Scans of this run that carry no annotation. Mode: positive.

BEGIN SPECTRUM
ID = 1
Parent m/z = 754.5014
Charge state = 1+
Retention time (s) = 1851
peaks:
563.2826		100
564.2788		70
711.5076		69
531.3773		66
532.4828		63
562.3955		43
695.4049		38
530.3348		36
696.5208		32
535.4344		30
697.4885		28
736.5573		26
710.6633		25
536.4602		23
669.2704		22
694.4430		18
709.8199		17
613.6011		16
735.7860		16
737.5985		15
739.4923		12
712.5137		12
565.5692		11
219.1310		10
548.5897		10
656.6219		8
698.4513		7
726.4797		7
547.4072		7
742.9128		6
721.4463		6
699.4600		6
184.1306		6
549.5875		6
722.4165		6
643.3423		6
END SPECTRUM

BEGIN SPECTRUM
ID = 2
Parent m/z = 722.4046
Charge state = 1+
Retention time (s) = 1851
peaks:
532.2700		100
213.1219		49
722.4041		49
191.1404		13
END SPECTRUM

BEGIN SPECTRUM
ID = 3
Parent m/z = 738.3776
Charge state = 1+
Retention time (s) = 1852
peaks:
738.3771		100
695.3386		29
548.2426		10
229.0955		5
694.3340		3
546.2442		2
533.2373		2
184.0703		1
END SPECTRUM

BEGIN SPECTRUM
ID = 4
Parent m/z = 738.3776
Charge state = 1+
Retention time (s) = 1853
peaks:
694.3605		100
695.3713		74
548.2336		71
545.3541		4
END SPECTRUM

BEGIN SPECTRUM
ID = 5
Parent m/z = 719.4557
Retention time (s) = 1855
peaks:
191.1400		100
184.0704		74
192.1435		73
193.1462		16
135.0786		12
719.4464		10
136.0814		6
185.0740		5
163.1454		4
END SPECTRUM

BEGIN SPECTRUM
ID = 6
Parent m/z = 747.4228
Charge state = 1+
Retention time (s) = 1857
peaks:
184.0206		100
729.6019		25
547.3016		17
645.4700		8
649.5184		8
191.0678		7
728.5869		7
687.4950		7
701.5620		6
702.6279		6
185.0979		5
715.5070		5
686.2539		4
646.4753		4
END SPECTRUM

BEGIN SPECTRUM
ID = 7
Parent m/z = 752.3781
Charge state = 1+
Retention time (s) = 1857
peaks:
752.3766		100
562.2435		42
530.2543		11
213.1216		4
695.3066		4
245.1111		3
709.3588		3
546.2489		2
694.3361		2
END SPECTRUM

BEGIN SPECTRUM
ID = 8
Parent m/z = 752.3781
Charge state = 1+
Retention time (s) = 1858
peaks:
562.2942		100
530.2900		81
709.4236		11
546.3234		10
708.4741		9
695.3203		8
696.4275		7
477.3763		6
694.3557		6
563.3312		5
END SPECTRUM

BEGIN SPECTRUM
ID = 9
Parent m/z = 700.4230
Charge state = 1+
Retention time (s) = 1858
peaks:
264.0916		100
482.2554		75
700.4221		61
219.1709		27
184.0711		17
191.1401		14
152.0042		9
221.0866		9
510.2506		8
135.0789		6
265.0980		6
650.6113		6
192.1444		5
104.1056		5
289.1713		5
573.2618		4
END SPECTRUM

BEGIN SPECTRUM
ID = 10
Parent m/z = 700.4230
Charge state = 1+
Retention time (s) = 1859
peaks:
644.4774		100
700.4178		71
191.0370		52
532.1235		41
482.2815		41
588.2563		36
643.6578		22
410.1948		19
264.1269		10
508.3614		8
682.0109		6
530.2275		5
410.8058		4
527.5421		4
END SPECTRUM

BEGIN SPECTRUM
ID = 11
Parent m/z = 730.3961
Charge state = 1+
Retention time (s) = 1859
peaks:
191.1402		100
205.1193		62
207.1348		47
184.0705		35
177.1248		25
151.0733		23
135.0787		18
524.2657		10
109.0998		9
496.2735		9
383.2392		8
149.0940		8
189.1241		8
163.1456		7
185.1504		7
730.4026		7
163.1097		5
339.2845		4
END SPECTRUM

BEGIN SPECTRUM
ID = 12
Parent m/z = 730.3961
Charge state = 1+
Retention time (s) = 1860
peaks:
674.3247		100
702.4729		96
670.5137		80
712.3600		73
540.2623		39
496.3540		35
645.0414		28
511.1290		28
510.4118		27
686.4253		26
523.8701		26
292.0677		26
672.9622		24
684.5043		22
631.7798		18
470.2063		16
468.2250		15
421.3813		14
187.1143		13
673.6187		12
713.3203		11
150.9970		11
484.2551		11
701.4746		11
512.2806		10
223.0842		10
646.3212		10
487.3866		10
289.2216		9
365.2369		8
497.0872		7
504.2107		7
601.4240		7
293.0942		6
632.5837		5
641.3930		5
END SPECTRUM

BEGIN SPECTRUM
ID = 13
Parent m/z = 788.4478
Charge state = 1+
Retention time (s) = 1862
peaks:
184.0126		100
770.5527		88
603.5748		82
728.4467		37
729.4998		26
690.5383		22
630.4383		19
645.2665		17
736.6241		15
732.5404		14
744.4880		13
389.3415		13
771.6885		12
730.3973		11
435.2105		11
410.1504		10
556.2444		10
745.5393		9
527.1952		8
712.5453		8
626.4837		8
343.1835		8
518.3566		8
490.3296		7
687.0923		7
562.3770		7
479.3339		7
581.2848		7
352.2681		7
482.3603		7
505.4482		6
511.3359		6
508.1151		6
759.0486		5
703.9908		5
524.4017		5
END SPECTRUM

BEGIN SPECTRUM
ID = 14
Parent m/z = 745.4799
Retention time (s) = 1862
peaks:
191.1399		100
184.0704		90
555.2546		23
554.2509		14
135.0784		10
185.0739		6
END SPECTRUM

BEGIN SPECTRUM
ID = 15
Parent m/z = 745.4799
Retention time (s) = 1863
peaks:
700.4447		100
555.3257		83
644.3017		72
184.0612		72
554.2659		64
191.1291		38
532.3031		21
588.5148		20
463.3553		20
410.1506		18
461.3123		16
660.1901		15
685.5671		15
673.7307		12
375.3500		12
682.8918		11
727.6658		11
508.3983		10
647.6622		10
657.5402		9
575.1599		9
339.3646		9
488.3843		8
430.3675		8
464.1312		8
527.4633		7
475.2450		7
341.1137		6
724.5551		6
406.1945		5
605.4785		5
383.7749		5
634.0695		4
237.1458		4
END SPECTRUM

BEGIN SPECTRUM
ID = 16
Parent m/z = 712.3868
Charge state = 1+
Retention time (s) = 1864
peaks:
191.1400		100
135.0785		19
177.1246		15
205.1190		14
203.1033		12
684.3900		8
522.2494		8
149.0942		7
600.2616		7
712.3839		6
163.1457		6
END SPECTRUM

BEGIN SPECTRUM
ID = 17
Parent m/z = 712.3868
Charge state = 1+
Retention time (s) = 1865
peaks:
684.4573		100
656.3994		46
657.4257		19
694.6978		17
705.0898		15
614.1302		15
566.1974		14
681.2428		13
410.2622		12
685.4500		12
353.4362		11
627.4564		9
393.1010		8
641.6110		8
655.1556		8
373.2642		8
593.1860		8
522.3351		8
600.4794		7
671.6339		7
507.4395		7
591.8290		7
203.1888		7
508.4909		6
527.4050		6
667.1140		6
558.2931		5
520.4448		4
191.1240		4
325.2469		4
END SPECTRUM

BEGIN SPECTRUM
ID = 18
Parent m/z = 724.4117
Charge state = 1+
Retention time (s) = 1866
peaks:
533.2732		100
213.1218		54
532.2705		39
534.2761		31
724.4111		28
214.1253		27
191.1402		13
192.1437		8
135.0786		4
END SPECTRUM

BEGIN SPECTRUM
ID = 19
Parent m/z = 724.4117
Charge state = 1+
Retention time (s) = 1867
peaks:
533.3261		100
724.4147		82
532.3296		42
534.3136		32
END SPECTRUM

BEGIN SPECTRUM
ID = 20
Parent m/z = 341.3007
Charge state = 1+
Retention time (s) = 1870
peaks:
285.2077		100
267.1969		59
137.1339		18
108.9996		18
249.1955		17
123.0964		15
95.1081		14
323.2547		14
111.1234		13
81.0600		13
83.0682		12
85.0616		8
151.1543		8
165.1183		6
309.3422		4
END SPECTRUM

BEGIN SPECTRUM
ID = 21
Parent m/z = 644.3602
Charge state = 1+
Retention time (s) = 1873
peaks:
626.4224		100
627.3615		96
559.0405		64
635.3544		55
329.1854		40
587.2686		27
588.4053		24
392.3680		22
570.4729		22
351.0065		20
586.2971		20
540.2594		19
543.6856		17
560.9428		16
618.7739		15
520.3950		15
459.2085		15
621.8565		14
190.0896		14
506.3840		14
135.0229		13
472.8131		13
600.2133		13
569.1395		13
225.0842		13
555.4543		12
542.3599		12
470.5226		11
510.1344		11
551.2223		11
584.5778		11
415.4062		11
498.3946		10
410.0045		9
453.3936		8
364.3585		7
END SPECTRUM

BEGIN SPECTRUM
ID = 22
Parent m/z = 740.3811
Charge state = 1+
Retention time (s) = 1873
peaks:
740.3781		100
549.2463		53
229.0966		27
230.0993		15
550.2441		14
548.2381		13
231.0941		12
216.0455		9
498.4135		8
661.8677		8
119.8685		8
418.8742		8
248.0635		8
188.8523		8
224.0321		7
434.1894		7
117.1393		7
END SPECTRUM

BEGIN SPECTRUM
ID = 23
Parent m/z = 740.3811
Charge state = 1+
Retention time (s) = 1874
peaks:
549.2734		100
550.2316		40
548.2349		38
681.6226		9
696.3641		8
723.5181		8
721.7339		7
END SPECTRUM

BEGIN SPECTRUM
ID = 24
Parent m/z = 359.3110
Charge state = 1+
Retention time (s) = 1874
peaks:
318.8516		100
269.9618		21
328.8471		20
267.9633		12
268.2959		9
229.9194		9
END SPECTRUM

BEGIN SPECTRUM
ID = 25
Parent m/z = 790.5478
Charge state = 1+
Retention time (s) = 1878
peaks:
605.5839		100
772.6187		12
773.7670		11
591.4907		9
692.6935		7
731.6404		7
606.3390		7
650.5509		5
184.0947		5
774.8235		5
691.3698		4
END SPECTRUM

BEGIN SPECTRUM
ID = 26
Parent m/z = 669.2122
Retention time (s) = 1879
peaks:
613.3182		100
650.7850		22
613.9825		15
651.6050		14
660.0020		13
571.4837		9
557.3442		9
634.5106		9
633.7449		9
585.0931		9
609.5507		8
439.3874		7
610.9748		7
311.3333		7
495.7781		7
295.1828		7
323.2860		6
471.2680		6
300.0694		5
568.5695		5
551.5810		5
639.2064		5
626.4064		5
620.6362		5
554.5787		4
627.4597		4
525.2966		4
566.4388		4
329.3412		4
END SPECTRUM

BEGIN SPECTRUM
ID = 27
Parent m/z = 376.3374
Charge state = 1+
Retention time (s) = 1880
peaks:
359.2458		100
358.1940		89
288.0237		46
151.1819		34
321.1107		34
152.1252		31
344.2211		23
255.0703		16
313.3706		14
316.2810		14
331.2734		12
318.0573		9
238.1576		9
233.2288		8
143.9402		8
341.2383		8
340.1248		8
134.1484		7
335.7786		7
359.9915		7
299.2691		7
334.2300		7
361.1705		6
290.7769		6
236.2540		6
348.1705		6
122.0291		5
319.3075		5
326.3148		5
208.0708		5
269.2459		5
272.8553		5
254.0301		5
243.8534		4
289.9659		4
END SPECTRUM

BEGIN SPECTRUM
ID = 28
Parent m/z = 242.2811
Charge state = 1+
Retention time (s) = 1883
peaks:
224.2687		100
225.0894		31
189.1244		27
201.0118		12
200.1685		11
211.2475		11
182.9857		10
207.1704		9
206.2439		8
184.1836		7
197.1793		6
185.0619		6
114.9482		5
142.1073		5
182.1213		5
170.0475		5
161.1707		5
212.1342		4
138.0432		4
145.0018		4
117.1306		4
196.0240		4
END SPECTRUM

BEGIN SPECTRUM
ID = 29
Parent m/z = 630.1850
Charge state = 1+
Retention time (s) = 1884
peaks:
612.5052		100
545.2295		65
613.6270		65
525.5619		60
611.8610		55
543.4056		41
621.4571		41
341.3509		38
572.4559		25
342.4190		24
586.3632		24
569.9222		22
589.4099		18
548.3813		18
334.2784		17
415.2444		15
550.3484		15
607.4291		14
556.3669		14
593.4958		13
469.6732		13
454.2247		13
530.2928		13
482.3004		13
567.1260		12
502.6021		12
571.1642		11
459.0187		10
597.4024		9
394.2067		9
372.2425		9
427.2429		9
527.8145		8
547.0866		8
573.6962		8
450.0678		8
END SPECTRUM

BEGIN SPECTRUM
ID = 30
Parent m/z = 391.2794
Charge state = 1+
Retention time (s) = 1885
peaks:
279.1505		100
261.0944		66
148.9744		60
113.0569		54
166.9388		16
373.3070		5
END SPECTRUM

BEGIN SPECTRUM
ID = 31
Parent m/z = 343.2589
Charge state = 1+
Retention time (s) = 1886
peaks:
311.1803		100
293.1641		31
283.2216		14
269.1784		13
201.1011		9
227.1961		7
215.1285		6
241.1508		6
187.0540		5
175.1671		5
221.0732		5
325.2542		5
301.1782		5
247.1912		5
229.0912		5
261.1665		4
END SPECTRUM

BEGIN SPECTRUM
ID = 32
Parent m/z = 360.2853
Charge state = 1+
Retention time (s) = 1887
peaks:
320.8496		100
119.0840		45
91.0529		28
268.2951		22
269.9620		19
330.8457		17
271.9594		12
93.0687		12
121.0994		9
240.2654		8
229.9191		8
95.0844		7
120.0877		7
160.1177		7
133.0987		7
145.0990		6
161.1300		6
122.0969		6
105.0685		6
231.9182		6
162.1324		5
302.8385		5
150.0956		5
107.0840		5
147.1136		5
106.8771		5
94.0714		5
343.2554		4
187.1440		4
230.1452		4
343.1996		4
101.9179		4
END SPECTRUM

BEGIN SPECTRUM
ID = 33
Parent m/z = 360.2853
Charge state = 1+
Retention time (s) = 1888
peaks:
344.2128		100
312.1785		58
294.2390		54
270.2783		25
343.2511		25
202.0706		22
216.1670		21
228.2078		20
161.0894		17
135.1066		16
162.1529		15
188.0686		14
176.0972		14
175.1052		14
274.1504		14
149.1318		13
136.0942		13
284.2109		13
201.1469		13
187.1334		13
215.1981		12
224.1612		12
174.0758		11
212.1038		11
266.2458		11
214.1253		10
269.2371		10
234.1643		10
170.1385		9
230.1466		9
167.1470		9
252.2828		9
189.1982		9
262.2361		9
222.1731		8
190.1807		8
END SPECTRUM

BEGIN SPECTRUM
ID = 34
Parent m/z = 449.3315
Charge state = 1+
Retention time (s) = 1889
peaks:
393.1162		100
431.2638		98
432.3208		20
242.9766		15
391.2311		14
389.9714		13
388.8623		13
181.1544		12
255.1102		12
109.0521		11
203.0902		10
321.3123		9
433.0285		9
364.1877		9
367.2587		8
305.2299		8
165.2022		8
270.1144		8
405.1388		8
414.1245		7
425.9628		7
365.0953		7
408.3483		7
422.3692		6
291.1060		6
411.0108		6
337.2797		6
239.1974		6
345.2620		6
413.1501		5
276.9377		5
289.2695		5
236.1819		5
205.0328		5
275.1680		5
147.0290		4
END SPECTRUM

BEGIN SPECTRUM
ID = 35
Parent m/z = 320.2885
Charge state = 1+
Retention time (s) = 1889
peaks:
320.2879		100
98.9830		5
128.9510		4
274.2213		2
233.0845		2
228.1460		2
284.7576		2
168.9623		2
END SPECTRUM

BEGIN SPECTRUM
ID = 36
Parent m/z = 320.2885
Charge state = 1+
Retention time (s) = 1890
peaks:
303.2212		100
274.3274		93
262.1124		46
210.8609		44
220.1288		42
264.3202		42
253.1896		34
232.8995		29
260.8979		28
200.1757		28
259.9442		26
178.2073		24
209.0238		23
278.0329		21
192.1827		19
195.1771		19
115.0322		17
285.1690		16
210.0221		16
238.1758		16
99.0957		14
272.0101		13
275.9623		13
296.9901		11
267.1355		8
113.0031		7
248.9964		5
END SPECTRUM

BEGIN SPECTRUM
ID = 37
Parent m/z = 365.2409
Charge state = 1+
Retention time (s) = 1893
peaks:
347.2815		100
323.1429		12
305.1682		11
249.1532		9
348.1826		9
185.0712		9
329.3159		9
293.2873		8
281.3522		7
319.2680		7
165.0114		7
283.0869		6
283.7428		6
315.3428		6
263.0831		6
307.1993		6
321.2162		6
337.3327		5
195.2007		4
209.0508		4
150.0277		4
223.1349		4
356.9245		4
END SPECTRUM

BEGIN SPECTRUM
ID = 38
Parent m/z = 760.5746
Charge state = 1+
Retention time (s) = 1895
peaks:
183.9920		100
743.6541		21
742.6210		15
575.5198		12
505.0999		8
503.1046		6
700.6240		6
675.2351		5
429.1829		5
547.3101		5
281.0444		4
522.5818		4
END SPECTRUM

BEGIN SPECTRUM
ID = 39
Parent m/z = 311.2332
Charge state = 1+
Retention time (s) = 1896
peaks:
293.2129		100
283.2640		7
275.2527		6
294.2736		4
227.2343		4
END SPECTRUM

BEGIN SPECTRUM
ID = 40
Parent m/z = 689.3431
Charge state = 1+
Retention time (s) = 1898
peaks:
577.2175		100
521.1559		22
633.2795		14
END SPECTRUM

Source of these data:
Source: Homo sapiens
Mass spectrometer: LTQ Orbitrap Velos
Run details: time: 12 h; treatment: mock infection; material: cultured lung cells, lipid extract; method: lipidomics LC-MS/MS, positive mode, C18 column, LTQ Orbitrap Velos; extract: MPLEx chloroform/methanol, organic phase (lipids); strain: Calu-3
Title: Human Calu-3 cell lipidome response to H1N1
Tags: omics, lipidomics, H7N9
Accession: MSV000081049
